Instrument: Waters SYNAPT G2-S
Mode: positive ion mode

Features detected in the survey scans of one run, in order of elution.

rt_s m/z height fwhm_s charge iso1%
90 110.009 3.3e2 28 - -
94 137.046 2.0e3 41 - -
94 147.048 1.8e3 12 - -
94 112.076 1.6e3 20 - -
94 243.075 1.4e3 25 - -
94 195.912 1.2e3 36 - -
94 136.049 6.5e2 20 - -
94 151.923 4.7e2 28 - -
94 236.938 4.4e2 23 - -
94 125.987 4.4e2 36 - -
94 268.910 4.3e2 23 - -
94 130.967 3.4e2 20 - -
99 203.049 1.7e3 12 - -
99 316.097 1.5e3 16 - -
99 215.102 9.3e2 25 - -
99 141.959 5.0e2 41 - -
99 223.907 3.1e2 23 - -
107 220.064 1.5e3 16 - -
107 166.071 1.2e3 20 - -
110 256.117 2.0e3 25 - -
110 221.128 1.9e3 33 - -
110 270.095 1.7e3 33 - -
110 210.113 1.1e3 24 - -
115 112.039 1.9e3 17 - -
115 241.069 1.8e3 15 - -
115 140.070 1.7e3 29 - -
115 100.076 1.6e3 29 - -
115 288.088 1.6e3 37 - -
115 302.067 1.5e3 20 - -
115 294.101 1.5e3 17 - -
115 178.087 1.4e3 29 - -
115 126.056 1.3e3 12 - -
115 317.085 1.2e3 25 - -
115 158.082 1.0e3 15 - -
115 110.072 7.4e2 20 - -
119 297.094 1.6e3 20 - -
119 196.062 1.5e3 24 - -
119 329.117 1.4e3 32 - -
119 215.140 1.3e3 25 - -
119 292.085 1.3e3 20 - -
119 186.021 7.4e2 32 - -
122 125.060 2.0e3 32 - -
122 281.149 1.4e3 37 - -
122 109.065 1.1e3 61 - -
127 407.130 1.7e3 29 - -
127 123.081 1.6e3 29 - -
127 304.048 1.6e3 17 - -
127 223.109 1.4e3 25 - -
127 103.040 1.1e3 29 - -
127 130.087 9.4e2 29 - -
131 271.098 2.0e3 20 - -
131 161.062 1.9e3 32 - -
131 133.065 1.8e3 61 - -
131 151.076 1.5e3 45 - -
131 439.121 1.5e3 29 - -
131 150.091 1.2e3 33 - -
135 119.086 2.0e3 74 - -
135 105.070 1.9e3 57 - -
135 189.091 1.3e3 61 - -
135 163.112 1.1e3 77 - -
139 187.109 1.7e3 57 - -
139 215.104 1.5e3 42 - -
139 153.092 9.5e2 25 - -
144 467.189 2.1e3 37 - -
144 263.090 1.9e3 54 - -
144 149.060 1.9e3 44 - -
144 255.121 8.5e2 37 - -
144 441.135 8.5e2 29 - -
144 211.132 7.7e2 32 - -
147 183.101 1.6e3 54 - -
147 253.104 1.4e3 57 - -
147 251.090 1.2e3 25 - -
151 283.152 1.4e3 25 - -
151 179.107 9.4e2 52 - -
156 243.120 1.7e3 25 - -
156 453.174 1.1e3 37 - -
156 194.118 9.9e2 73 - -
156 277.107 7.4e2 35 - -
156 465.169 5.5e2 25 - -
159 415.157 1.5e3 37 - -
159 193.086 1.5e3 50 - -
159 351.139 1.1e3 28 - -
159 335.147 7.0e2 28 - -
159 277.142 5.9e2 41 - -
159 139.113 5.0e2 24 - -
164 311.183 1.8e3 53 - -
164 443.187 1.6e3 61 - -
164 191.143 1.3e3 37 - -
164 175.112 1.3e3 52 - -
164 290.142 1.2e3 25 - -
164 141.019 1.1e3 32 - -
164 399.165 8.9e2 17 - -
164 231.102 8.6e2 28 - -
164 128.063 8.1e2 49 - -
164 103.055 6.8e2 48 - -
168 225.149 1.6e3 49 - -
168 207.138 1.5e3 49 - -
168 147.117 9.1e2 88 - -
168 414.270 7.3e2 73 - -
168 219.175 6.4e2 48 - -
172 217.122 1.2e3 24 - -
172 157.102 8.1e2 37 - -
172 337.163 7.7e2 64 - -
172 199.148 7.1e2 40 - -
172 343.138 5.9e2 45 - -
172 218.163 4.0e2 28 - -
176 137.060 2.0e3 25 - -
176 268.125 1.4e3 28 - -
176 332.152 1.3e3 28 - -
176 237.111 7.7e2 53 - -
176 339.142 4.9e2 45 - -
176 379.172 4.0e2 28 - -
179 294.170 1.9e3 28 - -
179 303.087 1.9e3 32 - -
179 263.127 1.5e3 24 - -
179 419.093 1.4e3 37 - -
179 501.102 8.6e2 17 - -
179 125.097 7.2e2 37 - -
179 208.104 5.2e2 28 - -
184 111.081 1.7e3 32 - -
184 281.137 1.4e3 24 - -
184 201.164 8.8e2 33 - -
184 385.185 6.7e2 32 - -
188 151.076 2.0e3 28 - -
188 405.116 1.2e3 25 - -
188 209.154 1.0e3 72 - -
188 339.178 9.4e2 28 - -
188 161.133 8.7e2 60 - -
188 181.123 7.7e2 37 - -
188 229.084 5.5e2 33 - -
188 389.119 5.4e2 21 - -
192 263.088 2.1e3 28 - -
192 266.106 2.1e3 16 - -
192 373.148 1.9e3 12 - -
192 243.120 1.8e3 13 - -
192 421.146 1.7e3 48 - -
192 325.158 1.6e3 16 - -
192 253.142 1.4e3 69 - -
192 411.165 1.1e3 16 - -
192 221.153 4.5e2 93 - -
196 140.069 2.0e3 197 - -
196 123.117 6.8e2 73 - -
196 252.124 6.4e2 25 - -
196 348.148 4.6e2 33 - -
201 485.136 1.7e3 15 - -
201 159.118 1.4e3 15 - -
201 173.096 1.3e3 45 - -
201 288.128 1.2e3 20 - -
201 205.123 1.0e3 15 - -
201 275.127 9.1e2 48 - -
201 179.065 8.6e2 32 - -
201 374.253 7.0e2 40 - -
201 203.143 6.4e2 15 - -
201 159.081 4.3e2 28 - -
201 215.126 3.0e2 20 - -
204 177.055 1.9e3 20 - -
204 273.167 1.4e3 16 - -
204 253.105 1.3e3 28 - -
204 195.099 9.3e2 40 - -
204 149.024 7.8e2 28 - -
204 114.972 6.6e2 113 - -
204 203.108 6.4e2 20 - -
204 110.010 5.1e2 28 - -
208 675.101 2.1e3 12 - -
208 674.901 1.9e3 15 - -
208 843.629 1.8e3 16 - -
208 229.142 1.8e3 28 - -
208 277.106 1.5e3 33 - -
208 675.500 1.1e3 16 - -
208 250.900 6.2e2 20 - -
208 207.112 3.9e2 40 - -
212 409.183 2.1e3 28 - -
212 136.932 1.1e3 84 - -
212 371.168 7.7e2 49 - -
212 233.155 7.6e2 65 - -
212 448.253 7.4e2 25 - -
212 447.196 5.3e2 33 - -
212 116.975 3.2e2 152 - -
216 269.136 1.8e3 16 - -
216 181.086 1.7e3 13 - -
220 295.153 1.9e3 16 - -
220 463.237 1.3e3 32 - -
220 285.132 9.6e2 25 - -
220 469.177 9.4e2 32 - -
220 214.918 4.7e2 48 - -
220 471.187 4.6e2 41 - -
220 179.918 3.4e2 32 - -
224 365.120 1.9e3 28 - -
224 423.162 1.5e3 20 - -
224 259.098 6.2e2 32 - -
224 215.016 5.4e2 61 - -
229 471.219 2.1e3 20 - -
229 407.168 1.9e3 12 - -
229 221.117 1.8e3 23 - -
229 153.056 1.6e3 25 - -
229 304.158 8.9e2 25 - -
229 307.152 8.0e2 68 - -
229 401.140 6.7e2 36 - -
229 193.051 5.8e2 32 - -
229 237.935 5.8e2 68 - -
229 265.141 2.6e2 33 - -
232 253.142 1.3e3 16 - -
232 173.079 1.3e3 20 - -
232 305.185 1.1e3 41 - -
232 287.087 8.0e2 53 - -
232 273.111 5.4e2 40 - -
232 179.070 4.6e2 28 - -
236 121.102 1.8e3 15 - -
236 421.112 1.4e3 25 - -
236 405.115 1.4e3 20 - -
236 263.089 1.3e3 15 - -
236 287.200 6.9e2 16 - -
236 524.217 3.4e2 16 - -
240 423.128 1.6e3 16 - -
240 279.158 3.6e2 43 - -
240 282.221 2.9e2 60 - -
240 319.154 2.4e2 32 - -
244 173.133 1.9e3 21 - -
244 367.135 1.8e3 21 - -
244 192.949 5.6e2 73 - -
244 286.107 3.9e2 20 - -
244 145.930 3.6e2 48 - -
244 191.934 3.1e2 36 - -
249 454.208 1.2e3 16 - -
249 247.094 7.7e2 28 - -
249 138.990 2.9e2 63 - -
252 326.196 1.1e3 13 - -
252 208.944 8.6e2 180 - -
252 469.204 6.7e2 28 - -
257 133.066 1.8e3 15 - -
257 431.130 1.8e3 15 - -
257 451.193 1.7e3 20 - -
257 182.057 1.5e3 15 - -
257 261.110 1.2e3 28 - -
257 548.270 1.2e3 15 - -
257 151.077 1.2e3 20 - -
257 281.100 1.0e3 36 - -
257 269.910 3.6e2 51 - -
260 457.202 1.5e3 28 - -
260 337.162 7.3e2 44 - -
264 215.127 1.6e3 23 - -
264 221.116 1.2e3 43 - -
264 219.101 4.9e2 17 - -
268 413.141 1.6e3 28 - -
268 229.154 1.0e3 20 - -
268 103.055 8.8e2 20 - -
268 237.110 5.0e2 81 - -
268 339.177 4.7e2 56 - -
268 481.134 3.8e2 36 - -
272 301.162 2.0e3 20 - -
272 235.096 2.0e3 32 - -
272 141.070 1.7e3 21 - -
272 173.096 1.7e3 25 - -
272 171.117 1.7e3 32 - -
272 217.086 1.7e3 17 - -
272 109.102 1.6e3 28 - -
272 145.015 1.6e3 16 - -
272 189.128 1.6e3 25 - -
272 175.112 1.6e3 25 - -
272 161.096 1.5e3 20 - -
272 209.116 1.4e3 13 - -
272 217.122 1.3e3 25 - -
272 237.148 1.2e3 23 - -
272 181.122 1.2e3 25 - -
272 281.138 1.2e3 20 - -
272 460.115 1.2e3 23 - -
272 117.070 1.1e3 17 - -
272 409.183 1.1e3 25 - -
272 179.107 1.1e3 25 - -
272 207.139 8.6e2 40 - -
272 185.133 8.2e2 40 - -
272 354.224 8.1e2 36 - -
272 453.204 6.0e2 48 - -
272 321.168 4.0e2 56 - -
277 193.123 1.6e3 20 - -
277 171.150 9.5e2 100 - -
277 137.060 8.2e2 28 - -
277 167.918 7.3e2 190 - -
280 125.987 1.5e3 153 - -
280 233.155 1.1e3 28 - -
280 220.112 3.3e2 84 - -
280 149.024 2.6e2 25 - -
280 197.909 2.5e2 40 - -
285 235.133 1.6e3 23 - -
285 385.116 1.6e3 28 - -
285 387.163 1.4e3 15 - -
285 311.090 8.3e2 43 - -
285 297.168 7.8e2 15 - -
288 407.107 2.0e3 48 - -
288 205.122 1.9e3 16 - -
288 219.138 1.8e3 16 - -
288 163.112 1.7e3 16 - -
288 291.122 1.5e3 16 - -
288 141.019 1.4e3 24 - -
288 415.145 1.3e3 28 - -
288 453.104 1.3e3 24 - -
288 191.143 1.3e3 20 - -
288 292.076 1.2e3 23 - -
288 284.071 1.1e3 28 - -
288 266.060 8.0e2 36 - -
288 277.139 6.3e2 64 - -
288 263.166 3.3e2 28 - -
292 112.956 9.0e2 218 - -
292 307.152 7.5e2 41 - -
292 223.169 6.4e2 28 - -
292 196.913 3.7e2 71 - -
292 235.092 3.0e2 48 - -
297 163.076 2.0e3 23 - -
297 126.972 1.2e3 146 - -
297 151.923 1.1e3 180 - -
297 142.967 8.5e2 97 - -
297 131.951 5.7e2 200 - -
297 114.972 5.6e2 104 - -
297 209.928 5.4e2 153 - -
297 193.132 3.9e2 104 - -
297 307.862 3.4e2 64 - -
297 213.922 2.5e2 48 - -
297 152.071 2.5e2 35 - -
297 247.891 2.3e2 44 - -
300 411.163 1.8e3 21 1 14
300 236.939 1.1e3 180 - -
300 120.081 5.2e2 28 - -
300 453.168 4.0e2 36 - -
300 149.907 2.3e2 28 - -
305 305.186 1.7e3 16 - -
305 281.172 8.8e2 28 - -
305 309.083 4.1e2 48 - -
305 141.072 3.4e2 33 - -
305 185.115 2.5e2 28 - -
305 235.168 2.1e2 31 - -
308 177.055 2.1e3 24 - -
308 153.018 1.9e3 20 - -
308 121.102 1.6e3 16 - -
308 517.069 1.6e3 24 - -
308 131.086 1.6e3 16 - -
308 532.030 1.4e3 24 - -
308 461.107 1.4e3 24 - -
308 173.096 1.4e3 20 - -
308 523.085 1.1e3 24 - -
308 163.112 9.5e2 16 - -
308 443.097 8.1e2 24 - -
308 130.967 7.2e2 213 - -
308 306.095 5.4e2 28 - -
308 471.184 3.7e2 28 - -
308 302.078 2.7e2 20 - -
308 413.146 2.6e2 43 - -
308 411.235 2.4e2 23 - -
313 268.911 1.6e3 185 - -
313 223.096 1.5e3 15 - -
313 245.078 3.9e2 39 - -
316 218.928 1.2e3 197 - -
316 191.941 7.5e2 59 - -
316 144.993 7.4e2 99 - -
316 467.187 5.2e2 20 - -
316 269.913 5.2e2 43 - -
316 309.937 3.4e2 39 - -
316 178.123 1.6e2 24 - -
320 190.934 1.8e3 189 - -
320 158.962 9.9e2 189 - -
320 245.895 8.9e2 140 - -
320 237.935 6.8e2 44 - -
320 209.939 6.8e2 69 - -
320 214.918 6.3e2 64 - -
320 181.933 4.9e2 164 - -
320 193.918 4.1e2 100 - -
324 233.079 8.6e2 16 - -
324 370.222 6.5e2 31 - -
324 250.900 6.3e2 132 - -
324 286.922 5.8e2 44 - -
328 145.104 6.9e2 36 - -
328 139.039 4.5e2 41 - -
328 179.918 4.4e2 63 - -
328 135.993 3.5e2 71 - -
328 137.965 2.5e2 48 - -
328 219.931 1.9e2 33 - -
333 407.131 1.8e3 28 - -
333 223.907 7.8e2 185 - -
333 239.059 5.3e2 40 - -
333 331.210 3.7e2 28 - -
336 263.107 9.3e2 20 - -
341 141.959 1.3e3 173 - -
341 135.081 1.3e3 12 - -
341 117.936 1.0e3 169 - -
344 203.066 1.9e3 20 - -
344 425.146 6.8e2 36 - -
344 184.885 4.3e2 164 - -
344 179.065 3.0e2 28 - -
348 207.111 3.6e2 92 - -
352 345.188 1.3e3 28 - -
352 231.101 1.2e3 12 - -
352 269.138 1.1e3 24 - -
352 221.117 1.0e3 32 - -
352 159.957 9.3e2 197 - -
352 223.132 7.7e2 32 - -
352 261.113 7.4e2 20 - -
356 345.206 1.8e3 29 - -
356 149.060 8.8e2 24 - -
356 239.091 6.2e2 21 - -
361 293.173 2.1e3 21 - -
361 425.142 1.3e3 49 - -
